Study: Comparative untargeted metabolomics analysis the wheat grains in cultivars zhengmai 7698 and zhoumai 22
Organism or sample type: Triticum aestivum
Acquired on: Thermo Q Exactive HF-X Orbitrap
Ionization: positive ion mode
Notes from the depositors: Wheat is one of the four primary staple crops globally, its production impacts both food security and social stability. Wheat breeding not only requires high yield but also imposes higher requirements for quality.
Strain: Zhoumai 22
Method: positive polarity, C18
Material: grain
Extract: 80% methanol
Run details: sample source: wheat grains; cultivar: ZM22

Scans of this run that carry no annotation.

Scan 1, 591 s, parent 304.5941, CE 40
300.9726: 100

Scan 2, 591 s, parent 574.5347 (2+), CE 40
433.8998: 100
302.2692: 63
293.2639: 59
434.4013: 53
574.5382: 35
302.7708: 23
322.2593: 20
293.7653: 20
442.9056: 15
340.2700: 10

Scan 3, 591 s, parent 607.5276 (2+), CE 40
325.7551: 100
326.2570: 45
466.3912: 37
466.8928: 32
131.0016: 23
338.2365: 20
149.0122: 18
313.2048: 17
206.6406: 11
467.3942: 8

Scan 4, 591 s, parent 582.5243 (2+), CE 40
301.2526: 100
169.6221: 41
441.8887: 38
301.7545: 25
160.6169: 22
442.3903: 16
178.6275: 12
170.1239: 6

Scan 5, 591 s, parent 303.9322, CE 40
300.9828: 100
300.9411: 79

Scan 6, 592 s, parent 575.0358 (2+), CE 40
433.8998: 100
434.4013: 69
302.2692: 61
293.2640: 54
575.0381: 31
302.7707: 30
293.7654: 25
434.9011: 23
322.2592: 20
442.9051: 15

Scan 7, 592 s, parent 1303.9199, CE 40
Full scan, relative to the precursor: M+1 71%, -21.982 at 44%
184.0734: 100
782.5691: 29
125.0000: 22
522.3555: 19
104.1074: 16
1303.9182: 10
98.9847: 5

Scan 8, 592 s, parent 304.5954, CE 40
216.0251: 100

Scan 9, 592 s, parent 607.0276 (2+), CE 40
325.7553: 100
466.3914: 44
326.2574: 26
104.1074: 23
466.8936: 22
131.0017: 20
338.2366: 19
149.0123: 19
313.2050: 17
206.6404: 9

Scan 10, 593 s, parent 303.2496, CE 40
303.2500: 100
76.0617: 16
76.0674: 16
170.1239: 12
300.9773: 7
90.9779: 4
68.9775: 4
60.9582: 4

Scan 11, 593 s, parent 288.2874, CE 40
288.2874: 100
90.9772: 52
220.9348: 29

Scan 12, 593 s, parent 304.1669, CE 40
300.9448: 100
300.9839: 80

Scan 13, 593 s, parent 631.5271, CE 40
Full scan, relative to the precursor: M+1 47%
350.2541: 100
368.2646: 74
340.2698: 66
322.2591: 63
320.2432: 22
382.2802: 13
490.2861: 9
354.2868: 7
304.2485: 7
351.2573: 7

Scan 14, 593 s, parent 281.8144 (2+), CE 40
69.0705: 100
83.0861: 91
247.2421: 77
265.2526: 76
97.1016: 74
57.0706: 61
55.0550: 48
95.0860: 43
81.0705: 41
111.1171: 35

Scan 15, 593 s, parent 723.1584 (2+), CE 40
301.2526: 100
441.8885: 67
169.6221: 48
442.3902: 33
301.7546: 27
160.6169: 21
178.6274: 17
300.9615: 11
146.9816: 9
599.4957: 9

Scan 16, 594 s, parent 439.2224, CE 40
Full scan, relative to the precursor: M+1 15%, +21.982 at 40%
439.2219: 100
176.9926: 9
90.9773: 1
300.9461: 1
158.9640: 1

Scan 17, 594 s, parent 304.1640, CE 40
213.6567: 100
213.6308: 99
300.9635: 48

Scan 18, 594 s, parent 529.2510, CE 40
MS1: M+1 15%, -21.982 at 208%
437.2032: 100
198.9741: 99
529.2505: 87
124.9374: 13
461.2034: 12
438.2063: 5

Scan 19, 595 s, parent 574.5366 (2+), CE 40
433.8992: 100
302.2686: 68
293.2635: 55
434.4006: 47
574.5369: 44
302.7703: 22
322.2588: 21
293.7650: 19
442.9047: 15
340.2691: 12

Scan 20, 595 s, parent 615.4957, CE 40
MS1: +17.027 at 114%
615.4927: 100
67.0549: 2
300.9719: 2
81.0704: 2
93.0701: 2
95.0853: 1
69.0704: 1
324.1906: 1
57.0705: 1
90.9768: 1

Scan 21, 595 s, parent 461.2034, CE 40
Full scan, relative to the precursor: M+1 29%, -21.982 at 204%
461.2033: 100
124.9377: 8
325.2112: 1
180.9634: 1
300.9517: 1
198.9754: 1

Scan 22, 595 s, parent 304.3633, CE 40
300.9533: 100
300.9949: 32

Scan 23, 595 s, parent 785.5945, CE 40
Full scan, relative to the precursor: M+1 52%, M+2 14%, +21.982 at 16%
184.0732: 100
86.0969: 22
124.9999: 20
185.0769: 16
186.0780: 5
60.0815: 4

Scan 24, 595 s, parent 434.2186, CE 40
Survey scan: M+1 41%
304.2610: 100
305.2646: 11
302.2692: 5
314.2761: 5
293.2635: 5
152.9474: 4

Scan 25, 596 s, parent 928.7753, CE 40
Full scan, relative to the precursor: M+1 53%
366.2316: 100
338.2369: 73
320.2232: 19
300.9601: 16
336.2209: 11
84.9601: 10
318.2091: 9
867.4826: 4
301.0720: 4

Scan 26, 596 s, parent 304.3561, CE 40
213.6978: 100
300.9608: 29

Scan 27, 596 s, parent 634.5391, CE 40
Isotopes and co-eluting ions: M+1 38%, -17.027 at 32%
353.2651: 100
304.2602: 33
226.9525: 25
300.9808: 22
90.9772: 22
352.2529: 20
371.2678: 18
324.2595: 18
343.2722: 15
370.2660: 14

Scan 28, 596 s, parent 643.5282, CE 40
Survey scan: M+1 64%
643.5274: 100
300.9591: 5
81.0705: 1
397.0130: 1
126.0959: 1

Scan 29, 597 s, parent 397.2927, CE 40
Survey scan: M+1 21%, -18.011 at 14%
397.2924: 100
366.2318: 13
338.2368: 10
84.9603: 4
320.2267: 3
336.2208: 2
318.2103: 1

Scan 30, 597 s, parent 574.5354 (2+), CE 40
433.8998: 100
302.2692: 90
574.5380: 59
293.2640: 52
434.4011: 46
302.7706: 27
322.2592: 26
442.9052: 23
293.7653: 16
311.2746: 16
